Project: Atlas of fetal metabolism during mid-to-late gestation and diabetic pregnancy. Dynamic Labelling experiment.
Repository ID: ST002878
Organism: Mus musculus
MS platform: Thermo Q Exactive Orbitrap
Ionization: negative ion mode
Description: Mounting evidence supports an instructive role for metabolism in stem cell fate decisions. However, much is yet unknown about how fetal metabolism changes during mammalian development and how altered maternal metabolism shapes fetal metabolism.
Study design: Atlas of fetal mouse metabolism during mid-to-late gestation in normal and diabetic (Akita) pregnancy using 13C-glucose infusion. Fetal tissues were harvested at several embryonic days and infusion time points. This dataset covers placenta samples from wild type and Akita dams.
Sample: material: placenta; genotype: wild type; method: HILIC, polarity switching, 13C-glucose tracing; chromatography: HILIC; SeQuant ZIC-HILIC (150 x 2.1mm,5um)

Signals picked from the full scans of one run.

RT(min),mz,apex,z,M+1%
11.46,497.0638,5.2e4,-,-
11.46,176.8940,4.5e4,-,-
11.46,565.9452,3.9e4,-,-
11.46,178.9018,3.6e4,-,-
11.46,244.8739,2.9e4,-,-
11.46,587.9273,2.5e4,-,-
11.46,362.0497,2.4e4,-,-
11.46,622.9886,1.7e4,-,-
11.46,270.8876,1.5e4,-,-
11.46,282.9102,1.4e4,-,-
11.46,143.9142,1.4e4,-,-
11.46,145.9822,1.2e4,-,-
11.46,177.9018,1.2e4,-,-
11.46,72.0077,6.9e3,-,-
11.51,178.9327,2.6e4,-,-
11.51,237.0982,1.3e4,-,-
11.51,192.1018,9.8e3,-,-
11.51,432.8142,7.8e3,-,-
11.51,215.0551,7.7e3,-,-
11.56,298.9127,1.6e4,-,-
11.56,259.0217,1.5e4,-,-
11.56,276.9309,1.2e4,-,-
11.56,426.9742,1.0e4,-,-
11.56,206.9102,1.0e4,-,-
11.56,151.0499,7.5e3,-,-
11.62,286.9243,9.9e3,-,-
11.62,236.9205,9.4e3,-,-
11.62,108.0553,8.4e3,-,-
11.68,350.8691,6.0e4,-,-
11.68,343.8953,3.1e4,-,-
11.68,220.9351,3.1e4,-,-
11.68,321.0104,2.6e4,-,-
11.68,456.8337,1.9e4,-,-
11.68,277.1835,1.2e4,-,-
11.68,292.1911,8.7e3,-,-
11.68,313.0137,7.8e3,-,-
11.73,187.1439,4.4e4,-,-
11.73,144.9740,4.1e4,-,-
11.73,426.8581,1.0e4,-,-
11.73,629.9018,9.9e3,-,-
